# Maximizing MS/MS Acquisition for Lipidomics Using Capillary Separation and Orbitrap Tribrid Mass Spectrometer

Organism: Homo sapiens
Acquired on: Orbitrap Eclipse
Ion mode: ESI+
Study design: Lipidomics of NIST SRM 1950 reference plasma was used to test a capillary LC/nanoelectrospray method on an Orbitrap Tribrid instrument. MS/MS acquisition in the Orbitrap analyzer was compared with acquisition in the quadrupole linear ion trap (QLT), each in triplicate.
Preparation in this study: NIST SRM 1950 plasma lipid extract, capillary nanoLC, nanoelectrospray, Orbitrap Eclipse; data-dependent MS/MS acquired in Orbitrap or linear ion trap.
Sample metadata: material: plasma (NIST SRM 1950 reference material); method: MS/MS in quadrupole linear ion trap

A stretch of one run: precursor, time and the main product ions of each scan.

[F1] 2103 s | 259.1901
54.9331 / 330
56.9520 / 398
69.0330 / 361
81.0581 / 332
94.9960 / 316
99.0260 / 499
101.0470 / 618
111.1431 / 587
121.0800 / 373
123.0061 / 999
129.0350 / 851
135.1030 / 468
149.0591 / 440
161.0531 / 962
171.0121 / 320
174.9971 / 764
189.0171 / 328
203.1750 / 440
213.0560 / 474
216.8060 / 341
217.1621 / 565
241.2381 / 380

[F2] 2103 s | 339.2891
55.0040 / 148
56.9790 / 461
68.9620 / 483
71.0991 / 283
81.0700 / 249
83.0581 / 383
84.1200 / 114
95.0300 / 283
97.0340 / 474
98.1000 / 128
109.0771 / 186
111.1510 / 242
114.0831 / 118
121.1160 / 145
123.1350 / 118
135.1080 / 139
136.1751 / 127
148.9830 / 110
283.1750 / 266
304.3700 / 264
322.3201 / 258
339.2940 / 999

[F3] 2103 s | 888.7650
80.8790 / 155
95.0430 / 253
147.9711 / 107
184.0700 / 223
239.1131 / 91
245.0821 / 102
259.2830 / 86
279.2250 / 154
341.3580 / 193
356.2141 / 100
465.9420 / 88
506.8101 / 121
532.7971 / 132
575.6201 / 673
589.6100 / 415
591.5450 / 999
601.5690 / 431
615.5291 / 638
617.4220 / 177
628.7950 / 170
672.6381 / 268
705.4800 / 83

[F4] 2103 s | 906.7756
81.0760 / 46
105.0731 / 37
109.0430 / 57
146.9340 / 44
184.0540 / 999
185.0490 / 44
205.0160 / 39
305.9641 / 127
339.1681 / 34
513.1780 / 36
573.5330 / 87
577.6561 / 56
589.4990 / 48
599.5390 / 164
602.2371 / 50
605.4911 / 36
621.5460 / 51
629.5880 / 69
761.6111 / 41
808.6440 / 39
821.7440 / 55
847.6600 / 40

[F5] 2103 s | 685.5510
94.9771 / 53
184.0600 / 37
225.2260 / 38
272.3190 / 35
299.1840 / 45
355.2540 / 35
356.0920 / 48
359.0240 / 97
359.9630 / 77
411.2501 / 69
412.4271 / 87
429.0291 / 31
430.0641 / 73
439.4720 / 89
440.2681 / 73
467.4390 / 28
468.5050 / 83
485.1930 / 30
524.5330 / 129
570.5380 / 589
571.0680 / 46
685.5560 / 999

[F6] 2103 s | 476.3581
72.9871 / 140
91.0370 / 117
117.0751 / 49
149.0380 / 541
167.0291 / 504
221.0940 / 786
222.9301 / 35
225.0011 / 943
226.9720 / 125
239.0921 / 999
280.8610 / 107
281.1901 / 89
284.7580 / 18
285.1151 / 36
295.1591 / 712
298.9450 / 946
313.1160 / 170
339.2740 / 19
355.0450 / 160
369.0740 / 806
381.3320 / 223
387.0980 / 21

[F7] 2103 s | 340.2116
54.9870 / 197
56.9230 / 999
68.9671 / 223
81.0191 / 185
83.0281 / 285
85.0560 / 248
88.0470 / 187
98.1160 / 222
100.0980 / 416
120.9970 / 245
136.9731 / 175
148.9400 / 169
165.0741 / 341
193.0561 / 217
210.2140 / 464
213.1171 / 627
221.0490 / 169
227.2330 / 460
249.2240 / 256
267.2750 / 185
283.1691 / 208
284.2461 / 359

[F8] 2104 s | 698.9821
149.0690 / 363
167.0580 / 229
221.0671 / 747
221.9570 / 154
222.2580 / 245
225.0720 / 860
225.9850 / 512
226.9230 / 191
239.0520 / 999
239.9940 / 481
281.9961 / 220
295.0991 / 587
295.8500 / 202
296.2010 / 314
298.8280 / 183
299.1440 / 147
299.9931 / 324
369.0820 / 186
370.0391 / 367
557.0161 / 185
634.9691 / 270
635.3130 / 171

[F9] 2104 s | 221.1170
57.0090 / 66
57.9680 / 41
72.9720 / 993
74.0380 / 583
74.8901 / 40
87.0220 / 58
88.0970 / 89
91.0650 / 999
91.9751 / 681
92.9910 / 63
95.0740 / 102
96.0091 / 60
137.0100 / 45
137.9991 / 129
143.0031 / 64
161.9680 / 95
166.1040 / 94
178.9941 / 58
179.9610 / 110
194.0660 / 66
204.1830 / 81
207.0461 / 81

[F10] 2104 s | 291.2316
56.9850 / 496
59.0910 / 88
69.0570 / 101
81.1011 / 239
85.0530 / 176
105.0280 / 294
107.0480 / 136
109.0081 / 244
121.0340 / 999
123.0810 / 235
133.0150 / 208
135.0940 / 114
149.1610 / 86
161.0060 / 88
175.1620 / 129
178.9900 / 297
197.0290 / 316
213.1310 / 148
231.1930 / 90
249.1580 / 142
255.2490 / 237
273.0430 / 103

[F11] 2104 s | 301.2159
54.9520 / 297
56.9470 / 632
58.0061 / 278
68.9360 / 331
95.0710 / 355
97.1330 / 415
98.9821 / 425
109.0910 / 462
133.0320 / 999
161.1231 / 401
171.2230 / 293
173.1210 / 602
175.1130 / 281
185.1580 / 409
188.9570 / 315
211.0770 / 375
216.9920 / 453
241.0470 / 361
255.1550 / 614
259.1400 / 446
283.0540 / 702
284.9881 / 296

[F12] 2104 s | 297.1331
56.9921 / 280
68.9800 / 173
71.0640 / 91
73.0201 / 229
81.0340 / 159
82.9830 / 130
85.1090 / 87
91.0461 / 248
93.0910 / 108
95.0771 / 103
97.0700 / 117
107.0701 / 59
121.1080 / 80
149.0351 / 59
224.9840 / 399
225.9730 / 220
227.0101 / 999
229.0101 / 203
279.1461 / 65
281.0140 / 134
282.8480 / 122
283.1980 / 106

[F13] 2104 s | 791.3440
86.1030 / 44
120.1030 / 13
124.9500 / 20
137.1570 / 12
184.0401 / 999
186.0910 / 20
231.0930 / 13
264.3050 / 16
314.3550 / 171
315.3141 / 277
315.8290 / 18
537.6340 / 10
575.3400 / 11
596.1770 / 14
609.3330 / 14
609.6390 / 28
651.5470 / 57
730.8690 / 11
733.5590 / 70
762.4960 / 15
774.3200 / 14
775.3690 / 121

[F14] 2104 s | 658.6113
89.0321 / 84
132.9990 / 43
264.0880 / 195
280.2960 / 140
292.3130 / 999
292.6931 / 77
309.9880 / 65
310.3680 / 228
367.3730 / 52
384.7430 / 52
479.8781 / 67
492.8521 / 46
507.8600 / 112
534.8580 / 310
537.9260 / 57
567.4740 / 53
574.7811 / 42
616.9290 / 144
619.7170 / 46
620.0530 / 51
623.5400 / 45
640.6770 / 117

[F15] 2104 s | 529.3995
84.9120 / 44
86.0310 / 45
102.1070 / 108
103.1390 / 142
105.0980 / 137
113.1021 / 28
127.1451 / 36
129.9060 / 28
184.0271 / 999
185.0441 / 369
191.0781 / 35
213.2500 / 35
239.0770 / 27
258.0410 / 29
298.0580 / 35
326.3780 / 45
365.2111 / 29
369.3570 / 250
453.1980 / 27
453.5510 / 42
492.2361 / 33
512.4780 / 303

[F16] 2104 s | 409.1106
56.9740 / 62
71.0150 / 76
83.1090 / 53
95.1221 / 49
97.1310 / 86
99.1000 / 38
101.1041 / 59
109.0920 / 41
135.1460 / 52
149.0840 / 64
193.0640 / 47
202.0470 / 49
225.1101 / 68
229.0721 / 999
230.9211 / 104
270.8910 / 263
271.2130 / 417
348.9211 / 57
352.7110 / 43
353.1620 / 48
373.2691 / 45
391.3820 / 101

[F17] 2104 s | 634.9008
252.2861 / 75
254.2620 / 36
264.2770 / 633
265.3020 / 999
266.3191 / 397
282.2600 / 70
283.2701 / 125
284.2930 / 73
356.7870 / 106
368.3451 / 30
384.7690 / 153
398.6680 / 36
399.6880 / 57
426.8311 / 155
441.7470 / 68
468.8621 / 159
482.8481 / 29
483.7531 / 77
510.9760 / 156
525.8760 / 70
552.9520 / 152
616.7500 / 138

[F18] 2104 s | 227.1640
55.0231 / 999
56.9140 / 20
68.9981 / 23
71.0020 / 18
72.9510 / 182
81.0440 / 23
83.0210 / 470
95.0801 / 24
100.1030 / 44
107.0151 / 16
109.1320 / 15
111.0930 / 15
121.0881 / 23
123.1350 / 15
135.0120 / 10
149.0650 / 10
153.0061 / 14
171.1020 / 14
181.0600 / 12
209.0530 / 46

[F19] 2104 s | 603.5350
66.9580 / 129
71.0900 / 209
82.9870 / 314
95.1311 / 676
97.0510 / 353
109.0870 / 428
111.0140 / 113
121.1270 / 149
123.0560 / 160
133.1270 / 85
134.9660 / 118
147.0611 / 89
163.0260 / 146
252.2280 / 999
253.2280 / 690
262.2220 / 84
263.1641 / 117
265.2451 / 234
413.8110 / 172
455.8640 / 156
497.7791 / 114
512.9670 / 108

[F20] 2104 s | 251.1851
56.9760 / 704
59.0030 / 849
60.0180 / 579
96.1210 / 215
98.9680 / 440
100.9970 / 226
103.0760 / 198
134.1381 / 153
140.0151 / 256
148.9510 / 360
149.9100 / 250
150.9611 / 216
167.0230 / 146
170.0281 / 200
178.9951 / 183
191.9981 / 271
196.0300 / 569
206.1861 / 179
219.9970 / 147
224.0520 / 477
234.0681 / 731
235.1280 / 999

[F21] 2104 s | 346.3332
69.0300 / 253
70.0140 / 117
74.0660 / 176
81.0820 / 276
83.0551 / 166
87.1150 / 238
94.9860 / 152
97.0641 / 145
99.0021 / 999
100.9650 / 134
102.0471 / 281
105.1180 / 119
111.0490 / 140
113.0710 / 132
121.1440 / 189
144.9710 / 205
246.0711 / 157
257.2801 / 135
286.2500 / 230
299.8580 / 124
303.9510 / 143
328.2701 / 128

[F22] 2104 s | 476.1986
97.1040 / 142
142.1011 / 999
149.0011 / 145
167.1160 / 313
202.0360 / 164
221.1020 / 272
222.0070 / 440
223.0800 / 323
227.0560 / 313
228.0651 / 155
239.1010 / 232
240.0451 / 375
241.0500 / 216
241.9361 / 186
296.1281 / 255
297.0910 / 418
300.0770 / 160
300.8761 / 323
356.1400 / 170
371.2650 / 139
372.0970 / 514
412.5060 / 162

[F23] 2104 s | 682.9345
72.9800 / 269
149.0130 / 197
221.0051 / 220
225.1420 / 163
239.0790 / 233
240.0910 / 205
284.9420 / 280
299.0661 / 120
300.1391 / 185
342.0580 / 202
355.0660 / 643
356.0010 / 489
358.9211 / 746
359.9480 / 699
360.3681 / 217
411.2850 / 395
428.9951 / 418
430.2300 / 999
439.4261 / 481
467.4781 / 324
518.7420 / 187
552.9750 / 254

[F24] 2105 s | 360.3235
56.9370 / 417
70.9571 / 283
80.9990 / 234
83.0601 / 391
95.1140 / 544
97.0721 / 220
99.0361 / 614
109.0601 / 382
121.1190 / 281
123.1630 / 363
128.9790 / 999
136.9940 / 318
161.1080 / 218
162.9380 / 235
163.9720 / 217
177.0510 / 232
185.0100 / 451
219.2321 / 262
229.0910 / 263
284.9321 / 367
305.3651 / 224
343.2090 / 345

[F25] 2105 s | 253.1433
56.9950 / 754
67.0120 / 187
69.0180 / 393
71.0490 / 229
81.0710 / 513
83.1010 / 271
85.0131 / 266
95.0630 / 482
97.0510 / 334
98.9471 / 999
109.1090 / 256
123.0840 / 516
137.0290 / 331
141.0840 / 751
151.0570 / 184
155.0730 / 193
179.1470 / 324
193.1901 / 205
197.1201 / 997
207.0621 / 208
225.0970 / 190
235.0730 / 187

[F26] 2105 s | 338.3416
56.8921 / 999
69.0740 / 362
81.0760 / 250
83.0510 / 444
85.1160 / 348
88.0630 / 447
95.1061 / 298
97.0710 / 467
98.0820 / 402
100.0691 / 951
110.0980 / 263
111.1350 / 569
123.0790 / 328
182.1470 / 420
209.1750 / 282
210.1200 / 724
213.1570 / 721
227.1020 / 352
249.1971 / 495
267.0620 / 299
283.3411 / 406
326.2791 / 375

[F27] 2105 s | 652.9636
264.2250 / 482
265.2711 / 999
266.2290 / 708
267.2100 / 116
340.3201 / 153
357.8700 / 116
384.7230 / 93
385.7310 / 326
400.3260 / 85
400.8410 / 150
427.8030 / 451
442.7070 / 88
469.9120 / 710
484.8651 / 217
485.2581 / 90
511.8270 / 658
526.9120 / 375
554.0081 / 979
585.9230 / 272
617.5820 / 198
635.6891 / 290
637.0970 / 94

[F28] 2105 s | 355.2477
56.9361 / 215
73.0171 / 719
85.0130 / 47
91.0620 / 764
95.0690 / 62
97.0861 / 38
109.1070 / 45
123.1661 / 69
146.9760 / 75
149.0611 / 58
150.9670 / 50
161.0871 / 46
165.0530 / 61
193.1271 / 41
197.0871 / 39
221.0980 / 100
231.1190 / 66
249.1040 / 192
267.1090 / 165
268.9930 / 198
277.2360 / 63
285.0591 / 999

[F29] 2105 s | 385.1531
72.9390 / 186
91.0090 / 155
149.0440 / 307
150.9330 / 159
166.9831 / 266
168.0330 / 149
169.0580 / 100
221.2190 / 189
222.1760 / 117
223.0921 / 385
225.0520 / 690
225.9720 / 273
226.9870 / 999
228.9330 / 120
229.2620 / 104
239.0990 / 254
241.0190 / 393
282.8860 / 115
297.0410 / 207
299.0220 / 344
301.0360 / 360
358.6940 / 351

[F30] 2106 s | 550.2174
221.1661 / 64
222.0740 / 138
223.1700 / 64
224.9671 / 75
225.9771 / 79
227.0900 / 102
239.0861 / 107
240.0900 / 149
241.1050 / 176
242.1880 / 71
296.1711 / 62
298.0701 / 103
357.0081 / 271
371.2330 / 49
372.1370 / 58
383.6620 / 81
384.9630 / 796
426.7841 / 999
441.2280 / 102
468.8030 / 689
497.2810 / 120
510.9920 / 269

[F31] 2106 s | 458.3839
71.0200 / 110
74.0650 / 77
83.0650 / 66
84.0140 / 64
109.0410 / 157
127.1421 / 999
138.9201 / 64
145.1471 / 111
152.9930 / 238
172.1760 / 59
175.2100 / 59
180.7830 / 128
181.0990 / 251
199.0271 / 203
203.0330 / 426
231.0380 / 64
295.3530 / 77
308.8770 / 70
311.2690 / 100
315.0941 / 82
406.1790 / 60
407.1720 / 88

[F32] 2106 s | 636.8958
163.1030 / 53
265.0991 / 86
266.0820 / 62
284.2910 / 86
302.2440 / 86
339.3040 / 581
341.3130 / 65
357.8940 / 60
386.9480 / 47
402.7650 / 87
430.8710 / 62
444.7081 / 66
445.7610 / 66
451.9320 / 56
471.7830 / 52
486.7180 / 114
487.7470 / 60
488.1670 / 64
498.7341 / 98
514.9500 / 130
603.5950 / 347
620.7010 / 999

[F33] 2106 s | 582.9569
121.1151 / 33
342.0601 / 34
354.9001 / 185
369.4561 / 37
383.0221 / 559
385.2710 / 30
398.1490 / 69
398.7190 / 75
424.8040 / 999
438.9680 / 30
439.6941 / 66
440.4930 / 33
466.3560 / 35
466.8730 / 658
467.4081 / 63
481.5900 / 54
481.9250 / 50
508.9280 / 416
523.9800 / 33
533.2800 / 30
550.8911 / 307
551.3960 / 38

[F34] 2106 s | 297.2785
54.8991 / 201
57.0000 / 207
69.0500 / 142
70.9810 / 131
73.0441 / 227
74.9891 / 69
85.1161 / 76
91.0360 / 226
93.0390 / 99
94.9810 / 86
97.0571 / 150
121.1380 / 67
132.9940 / 76
199.2090 / 65
225.1080 / 321
226.0561 / 203
227.0401 / 999
229.0381 / 105
237.0311 / 83
280.7860 / 84
281.1121 / 93
282.9840 / 202

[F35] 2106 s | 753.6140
86.1060 / 34
125.0890 / 20
184.1600 / 999
185.0060 / 276
186.0840 / 155
570.5530 / 68
572.5421 / 10

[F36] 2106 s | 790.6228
86.0121 / 43
124.9981 / 11
184.0780 / 999
185.0080 / 236
186.0020 / 120
607.5051 / 17
673.7921 / 21
731.5630 / 52

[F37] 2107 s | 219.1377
55.0040 / 61
55.9730 / 48
58.9021 / 27
82.9220 / 48
84.0701 / 54
100.0820 / 999
101.0060 / 53
102.0301 / 32
111.0920 / 135
111.9830 / 119
128.9780 / 33
130.1000 / 32
134.0500 / 25
155.0540 / 47
156.0211 / 212
160.0030 / 30
162.0381 / 26
174.0311 / 135
176.0790 / 22
190.0560 / 35
200.2161 / 33
203.0310 / 39

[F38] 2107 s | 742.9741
86.1111 / 57
183.9860 / 751
355.7111 / 83
382.8321 / 65
383.9401 / 133
411.9490 / 292
426.7070 / 199
452.9890 / 86
453.8670 / 573
468.0461 / 96
468.7080 / 129
469.0260 / 98
495.8110 / 527
509.7780 / 79
510.2080 / 110
510.9220 / 872
524.8600 / 127
537.9440 / 999
554.0041 / 104
577.8541 / 99
619.5150 / 93
619.8730 / 705

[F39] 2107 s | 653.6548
252.2680 / 74
253.1610 / 118
264.1770 / 557
265.2190 / 999
265.8970 / 51
266.2530 / 725
267.2370 / 137
282.2380 / 95
283.3210 / 135
284.3321 / 174
340.2471 / 93
369.2250 / 41
427.8961 / 30
469.7501 / 39
511.7740 / 49
527.0790 / 72
553.9230 / 179
585.8510 / 27
605.5740 / 64
617.6400 / 54
635.6860 / 237
653.6480 / 280

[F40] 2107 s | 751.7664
88.0231 / 41
146.8890 / 40
184.0310 / 191
247.2130 / 22
252.1810 / 80
264.2841 / 999
264.8410 / 25
265.2040 / 30
282.2711 / 159
568.3690 / 22
568.9681 / 22
583.4371 / 27
602.5211 / 30
610.5171 / 33
614.6610 / 94
627.5341 / 52
627.8670 / 28
632.7581 / 362
633.6200 / 24
639.5820 / 234
692.5490 / 30
695.5910 / 267

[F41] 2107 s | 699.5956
71.0720 / 266
72.0630 / 84
72.8811 / 96
83.0920 / 93
85.1100 / 202
86.0310 / 87
90.9821 / 43
97.1210 / 142
104.9491 / 558
105.9541 / 131
107.0460 / 370
111.1520 / 52
123.0590 / 43
125.1460 / 56
167.1010 / 37
184.0741 / 999
225.0520 / 49
228.9860 / 43
239.1780 / 48
430.4790 / 43
431.4170 / 129
577.4431 / 45

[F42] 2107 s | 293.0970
57.0030 / 159
58.9510 / 106
68.9590 / 65
80.9280 / 72
83.0680 / 101
95.0500 / 90
100.9991 / 893
102.0831 / 62
108.9300 / 61
120.9810 / 50
123.0530 / 999
136.8560 / 62
148.9701 / 260
152.9920 / 67
177.1310 / 59
191.0691 / 66
197.0990 / 152
201.2040 / 48
209.0000 / 75
237.0351 / 57
251.1420 / 77
275.1871 / 145

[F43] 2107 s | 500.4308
55.9550 / 28
58.9290 / 78
74.0151 / 999
99.0931 / 42
101.9680 / 89
117.1500 / 56
123.1210 / 43
185.0480 / 90
203.0401 / 207
284.2740 / 30
306.1920 / 29
351.2570 / 30
358.8910 / 29
388.3260 / 33
405.1411 / 26
409.2691 / 28
429.4740 / 30
440.3481 / 41
443.2711 / 70
444.3011 / 118
447.2030 / 26
458.3300 / 38

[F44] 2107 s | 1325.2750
672.6970 / 235
673.6920 / 809
674.6880 / 999
675.6921 / 266
676.2911 / 16
676.7590 / 12

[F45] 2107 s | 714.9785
355.8940 / 284
383.7581 / 873
397.9190 / 97
398.7630 / 301
399.6660 / 134
424.6981 / 137
425.7621 / 900
440.9110 / 505
467.0640 / 126
467.8140 / 743
471.7281 / 108
482.8311 / 540
509.9020 / 999
513.8260 / 388
520.7521 / 121
536.8561 / 109
541.8980 / 423
563.9160 / 154
578.0170 / 585
590.7681 / 155
591.1071 / 130
605.0220 / 680

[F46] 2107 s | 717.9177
184.0630 / 482
358.7050 / 350
386.7570 / 739
401.7410 / 436
427.7810 / 433
428.6850 / 999
442.7720 / 274
444.0090 / 332
469.7820 / 241
470.8900 / 746
485.9200 / 617
495.8300 / 291
512.7371 / 632
513.0400 / 574
516.8550 / 512
523.6560 / 377
524.0050 / 344
544.8500 / 444
566.0700 / 446
580.9040 / 924
593.8250 / 275
607.8651 / 361

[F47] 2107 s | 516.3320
57.0620 / 25
71.0981 / 24
73.9710 / 27
85.0220 / 44
89.0401 / 39
95.0150 / 48
102.0771 / 999
119.0501 / 318
120.9610 / 30
135.0761 / 56
144.9281 / 50
158.8890 / 24
269.2811 / 72
294.1730 / 54
322.0980 / 22
327.2321 / 158
355.1971 / 204
368.4510 / 27
415.0060 / 54
460.2541 / 42
486.2891 / 33
516.3271 / 351

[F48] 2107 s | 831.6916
86.1070 / 18
138.0400 / 17
147.0150 / 58
182.0450 / 117
184.0440 / 539
184.9830 / 71
265.2130 / 15
466.0320 / 15
508.4260 / 18
510.7751 / 16
608.4760 / 22
614.2700 / 14
624.3090 / 14
626.6660 / 23
647.4250 / 21
648.5250 / 328
672.6771 / 999
673.2010 / 18
673.8450 / 70
674.2670 / 17
690.5390 / 23
772.6280 / 59

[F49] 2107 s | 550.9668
221.0770 / 35
222.1530 / 23
223.1040 / 23
224.0970 / 20
225.1660 / 36
226.0330 / 28
227.0420 / 27
239.0970 / 49
240.1801 / 37
241.0531 / 49
298.0831 / 23
301.0500 / 28
355.9311 / 23
356.7580 / 230
371.1381 / 20
372.1110 / 29
384.7600 / 999
425.8020 / 27
426.8300 / 618
468.9041 / 413
497.4091 / 22
510.8541 / 136

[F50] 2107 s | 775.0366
184.0510 / 283
239.1761 / 45
314.1920 / 306
315.2701 / 999
383.7930 / 155
398.7820 / 60
425.7721 / 139
440.6900 / 100
467.7961 / 171
482.8051 / 93
509.8800 / 241
513.9990 / 142
525.8970 / 70
541.9061 / 192
551.9020 / 51
564.0281 / 44
577.9130 / 94
591.0121 / 51
604.9271 / 121
672.7010 / 229
714.7880 / 85
715.1440 / 92

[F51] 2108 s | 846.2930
72.9950 / 35
148.9960 / 267
167.0910 / 213
183.9781 / 168
221.0910 / 465
223.1580 / 45
224.9901 / 649
227.0170 / 130
238.1570 / 37
239.0271 / 999
281.1070 / 55
294.8410 / 49
295.1461 / 238
299.0750 / 604
313.0310 / 83
354.9960 / 75
355.3630 / 39
359.2030 / 38
369.0861 / 323
613.6700 / 25
663.4890 / 55
787.6490 / 48

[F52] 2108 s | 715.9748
356.8160 / 475
384.8401 / 999
398.9610 / 102
399.6670 / 290
400.7160 / 303
425.8541 / 152
426.8500 / 881
441.6960 / 395
468.8670 / 784
483.8760 / 421
494.8281 / 101
509.9320 / 104
510.9510 / 990
514.8491 / 499
515.9450 / 123
521.7480 / 119
542.9010 / 460
563.9260 / 221
564.7980 / 171
578.9510 / 680
591.9440 / 273
605.9470 / 601

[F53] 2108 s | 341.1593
54.9160 / 205
56.9291 / 202
67.0750 / 26
71.0510 / 96
72.9820 / 839
75.0951 / 38
81.0400 / 40
82.9841 / 42
85.1170 / 50
91.0620 / 843
93.1101 / 30
95.0820 / 53
97.0520 / 27
99.0281 / 999
109.1480 / 45
158.9500 / 29
225.0270 / 25
285.3151 / 30
299.0450 / 32
322.8711 / 30
324.8230 / 285
325.3271 / 64

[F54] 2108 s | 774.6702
71.0600 / 22
86.0530 / 33
125.0081 / 20
184.0461 / 999
185.0760 / 80
313.9481 / 22
314.3690 / 804
314.9100 / 31
383.6811 / 19
425.8020 / 41
467.8960 / 27
482.7811 / 20
509.9400 / 74
513.9030 / 35
542.0600 / 21
577.9760 / 46
591.4530 / 42
605.1240 / 35
650.5170 / 23
672.6851 / 427
715.0400 / 27
715.5220 / 33

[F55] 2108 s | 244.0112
54.9571 / 681
68.9570 / 32
73.0030 / 240
83.0250 / 999
84.9030 / 61
102.0130 / 24
111.9660 / 59
113.0840 / 28
114.0431 / 23
129.8360 / 41
132.0350 / 52
141.0990 / 34
142.0270 / 42
158.1150 / 30
159.9720 / 202
161.8731 / 22
170.1710 / 28
184.1690 / 28
185.9600 / 47
188.0080 / 68
215.9140 / 115
226.2101 / 60

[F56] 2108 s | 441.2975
57.0460 / 30
81.0510 / 56
83.1140 / 42
95.0410 / 73
97.0971 / 59
99.0731 / 999
102.0700 / 51
121.0210 / 39
134.9990 / 57
158.9770 / 127
181.1310 / 72
203.0860 / 56
265.1410 / 90
314.9000 / 42
315.2200 / 79
329.2740 / 32
341.1051 / 58
352.1450 / 299
381.3070 / 165
385.0380 / 30
385.4111 / 31
423.3090 / 49

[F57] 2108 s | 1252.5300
252.1700 / 250
264.1000 / 999
356.7401 / 388
398.8200 / 292
426.4820 / 184
442.9931 / 178
469.9410 / 275
496.7340 / 339
510.8390 / 277
539.0720 / 195
582.7220 / 243
605.3940 / 177
619.0150 / 197
619.7891 / 333
620.7550 / 421
621.1221 / 320
647.0930 / 208
681.8381 / 215
978.2350 / 260
1008.5630 / 245
1020.5341 / 188
1032.4740 / 189

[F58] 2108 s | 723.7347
73.9940 / 521
111.1481 / 53
120.9911 / 52
132.9891 / 48
146.9260 / 241
184.0190 / 109
252.0441 / 42
264.2490 / 999
282.1360 / 137
398.1960 / 149
399.2160 / 130
516.6520 / 51
540.6590 / 77
577.5430 / 108
599.5510 / 370
602.7880 / 64
611.3970 / 153
614.8990 / 51
632.6990 / 227
664.4091 / 67
667.5751 / 147
688.7051 / 42

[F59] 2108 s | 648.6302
71.0020 / 61
83.1040 / 40
95.1330 / 43
250.2730 / 56
252.1731 / 80
262.2130 / 436
264.2201 / 999
280.1360 / 119
282.3201 / 502
397.0161 / 43
440.7250 / 38
441.1631 / 71
455.9460 / 53
479.6570 / 46
506.9641 / 128
536.2181 / 44
549.1251 / 43
592.8720 / 52
600.2500 / 39
612.6440 / 57
630.6720 / 501
648.6260 / 761

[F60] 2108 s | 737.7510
71.0151 / 146
88.0190 / 378
123.0510 / 88
184.0820 / 824
228.9680 / 89
264.2640 / 999
282.3311 / 98
437.4660 / 93
438.5091 / 96
439.3331 / 338
440.3120 / 420
465.4321 / 112
492.4200 / 302
519.3260 / 125
519.6631 / 86
520.5480 / 371
547.5530 / 95
548.4741 / 240
576.5310 / 105
625.4440 / 185
632.6330 / 299
681.5740 / 434
